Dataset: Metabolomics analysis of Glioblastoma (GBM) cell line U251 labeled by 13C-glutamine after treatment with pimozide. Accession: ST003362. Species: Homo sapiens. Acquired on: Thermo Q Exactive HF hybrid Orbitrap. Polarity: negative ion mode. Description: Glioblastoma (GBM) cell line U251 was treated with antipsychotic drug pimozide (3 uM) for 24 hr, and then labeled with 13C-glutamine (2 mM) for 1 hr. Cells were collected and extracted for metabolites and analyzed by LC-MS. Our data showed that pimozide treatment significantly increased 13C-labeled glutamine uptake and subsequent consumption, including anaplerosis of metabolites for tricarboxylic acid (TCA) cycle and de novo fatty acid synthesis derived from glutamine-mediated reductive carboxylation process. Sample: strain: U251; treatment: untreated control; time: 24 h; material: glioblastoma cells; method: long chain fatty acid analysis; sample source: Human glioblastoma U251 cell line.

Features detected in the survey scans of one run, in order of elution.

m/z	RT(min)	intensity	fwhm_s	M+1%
375.240	13.62	1.2e5	3	26
319.228	13.62	7.4e4	3	-
239.092	13.63	6.6e4	5	-
534.394	13.63	8.9e4	3	38
345.207	13.63	6.6e4	4	-
596.394	13.63	2.3e5	3	40
349.275	13.63	2.6e5	3	29
610.411	13.63	1.4e5	3	40
439.307	13.63	1.1e5	3	32
479.334	13.64	1.5e5	1	31
412.308	13.64	1.7e5	3	-
401.291	13.64	1.5e5	3	23
501.319	13.64	1.3e5	3	-
387.276	13.64	1.3e5	3	-
515.334	13.64	8.9e4	3	36
289.218	13.65	1.4e5	3	24
311.259	13.66	9.8e4	4	-
667.554	13.66	8.9e4	4	-
347.260	13.66	7.7e4	3	-
324.263	13.66	1.7e5	3	36
367.231	13.66	7.3e4	8	-
655.553	13.67	1.6e5	2	51
327.254	13.67	1.1e5	4	-
529.280	13.67	2.4e5	3	-
429.180	13.67	6.2e4	3	-
713.596	13.67	6.1e4	2	-
543.296	13.67	1.9e5	3	36
259.237	13.67	8.3e4	2	-
647.567	13.67	8.2e4	2	-
469.030	13.67	6.9e4	1	-
257.231	13.67	2.5e5	3	12
370.297	13.67	1.3e5	3	-
477.345	13.67	8.0e4	2	-
529.424	13.68	1.1e5	2	-
507.442	13.68	8.3e4	2	-
417.220	13.68	7.7e4	3	-
228.991	13.68	7.5e4	93	-
415.164	13.68	6.8e4	2	-
489.253	13.68	1.5e5	3	22
623.420	13.68	1.6e5	3	46
453.326	13.68	1.2e5	4	-
530.284	13.68	8.2e4	3	-
479.361	13.68	3.0e5	3	-
767.372	13.69	7.7e4	2	-
247.252	13.69	6.4e4	3	-
317.161	13.69	6.1e4	3	-
413.328	13.69	3.7e5	4	28
299.223	13.69	3.5e5	3	23
360.945	13.69	1.8e5	15	-
362.941	13.69	1.4e5	17	-
256.227	13.69	1.3e5	3	-
625.338	13.69	1.2e5	7	-
353.143	13.69	1.1e5	7	-
606.378	13.69	9.9e4	4	-
485.330	13.69	7.9e4	3	-
389.190	13.69	7.2e4	1	-
212.657	13.69	6.1e4	1	-
323.014	13.69	1.8e5	232	-
559.306	13.69	1.5e5	4	-
443.302	13.69	2.5e5	3	27
259.398	13.69	6.3e4	3	-
582.159	13.70	9.3e4	2	-
455.014	13.70	7.0e4	32	-
601.028	13.70	6.2e4	2	-
353.005	13.70	6.1e4	9	-
356.289	13.70	9.1e4	3	-
301.011	13.70	8.2e4	21	-
480.363	13.70	8.0e4	2	-
421.957	13.70	7.5e4	1	-
239.015	13.70	6.3e4	1	-
188.998	13.70	6.7e4	46	-
355.286	13.71	3.8e5	3	-
239.129	13.71	7.5e4	36	-
274.996	13.71	6.2e4	30	-
196.026	13.71	1.8e5	7	-
457.317	13.71	1.3e5	3	-
234.975	13.71	1.2e5	71	-
340.294	13.71	6.7e4	3	-
213.016	13.71	6.7e4	1	-
406.326	13.72	1.5e5	3	-
279.008	13.72	7.6e4	63	-
286.247	13.72	7.6e4	3	-
419.338	13.72	4.1e5	3	26
276.992	13.72	1.6e5	142	-
245.103	13.72	9.2e4	8	-
373.280	13.73	2.2e5	3	-
325.276	13.73	1.2e5	3	-
374.282	13.73	1.0e5	3	-
358.242	13.73	9.8e4	2	-
541.350	13.73	8.9e4	3	-
269.004	13.73	8.4e4	43	-
257.005	13.73	7.5e4	63	-
285.244	13.73	3.8e5	3	-
273.134	13.73	1.1e5	6	-
439.343	13.73	9.6e4	6	-
259.119	13.73	9.4e4	5	-
231.088	13.73	7.0e4	6	-
442.908	13.73	6.9e4	8	-
253.145	13.73	6.5e4	6	-
393.305	13.73	4.2e5	3	18
584.499	13.73	2.1e5	4	-
667.535	13.73	1.4e5	2	47
429.196	13.73	1.2e5	3	-
257.103	13.73	9.0e4	8	-
211.098	13.73	8.2e4	5	-
358.948	13.73	8.2e4	16	-
236.096	13.73	7.1e4	2	-
227.093	13.73	6.4e4	4	-
379.289	13.73	3.7e5	3	19
255.234	13.73	1.6e5	7	-
395.317	13.73	1.2e5	4	-
548.380	13.73	7.2e4	2	-
633.386	13.73	6.2e4	2	-
309.171	13.74	6.5e4	6	-
213.077	13.74	6.3e4	3	-
412.193	13.74	9.2e4	3	-
223.020	13.74	1.2e5	20	-
585.502	13.74	1.1e5	4	-
568.371	13.74	7.2e4	2	-
625.455	13.74	6.4e4	13	-
397.333	13.74	3.2e5	4	32
409.278	13.74	7.3e4	2	-
223.134	13.74	7.0e4	4	-
199.098	13.74	6.2e4	4	-
343.249	13.75	9.6e4	4	-
309.244	13.75	2.1e5	3	-
571.495	13.76	2.3e5	2	37
479.375	13.76	1.8e5	3	32
465.359	13.76	1.7e5	3	30
437.025	13.76	7.1e4	14	-
323.221	13.77	8.5e4	4	-
383.229	13.77	1.1e5	6	-
440.910	13.77	6.5e4	9	-
718.469	13.77	1.3e5	3	49
309.205	13.78	1.0e5	5	-
287.223	13.78	1.0e5	4	-
310.238	13.78	7.8e4	2	-
629.538	13.79	7.2e4	3	41
423.289	13.80	2.6e5	3	24
405.299	13.80	7.0e4	3	-
450.308	13.80	1.0e5	3	40
431.322	13.80	7.4e4	3	-
383.317	13.80	1.5e5	4	-
477.344	13.80	6.9e4	3	-
430.318	13.81	2.8e5	3	-
571.445	13.81	6.3e4	3	-
422.292	13.81	6.3e4	3	-
473.313	13.82	8.4e4	3	38
566.401	13.83	6.3e4	3	-
271.228	13.85	1.2e5	3	23
403.307	13.85	8.6e4	5	-
584.300	13.85	6.6e4	5	42
494.362	13.85	8.6e4	3	34
299.223	13.86	3.9e5	3	21
335.221	13.86	2.7e5	3	20
257.230	13.86	1.8e5	3	17
507.442	13.86	1.5e5	2	40
321.205	13.86	3.7e5	3	22
325.275	13.86	1.6e5	4	21
279.233	13.87	7.7e4	3	-
534.356	13.87	2.5e5	3	-
613.338	13.88	9.1e4	5	29
511.304	13.88	3.7e5	5	28
349.276	13.88	7.6e4	3	-
629.538	13.88	7.5e4	2	44
520.305	13.88	7.1e4	5	-
561.322	13.88	9.4e4	5	31
535.360	13.88	7.6e4	3	-
450.307	13.89	1.4e5	3	-
387.312	13.89	2.5e5	3	26
477.343	13.89	1.1e5	3	29
462.323	13.89	1.3e5	3	-
423.258	13.89	9.3e4	6	32
337.288	13.90	1.1e5	4	-
323.259	13.90	1.8e5	3	24
576.332	13.90	6.6e4	16	-
385.010	13.91	1.1e5	28	-
387.005	13.92	1.4e5	14	-
303.233	13.92	9.9e4	8	23
600.332	13.92	7.2e4	8	-
477.260	13.92	9.7e4	3	39
359.281	13.92	7.2e4	3	-
622.411	13.92	3.0e5	3	39
636.426	13.92	1.5e5	3	41
389.003	13.92	1.1e5	27	-
401.024	13.92	6.8e4	11	-
364.225	13.93	1.8e5	6	-
746.463	13.93	6.8e4	10	-
409.278	13.94	9.9e4	3	31
720.486	13.95	6.1e4	4	41
715.377	13.96	1.1e5	5	32
714.388	13.97	1.6e5	3	-
597.436	13.97	8.3e4	3	-
370.145	13.97	6.8e4	4	-
391.209	13.97	6.6e4	4	-
287.223	13.98	2.8e5	3	18
309.205	13.98	2.4e5	4	18
596.430	13.98	2.3e5	3	-
483.442	13.98	1.2e5	2	34
571.350	13.98	6.1e4	7	-
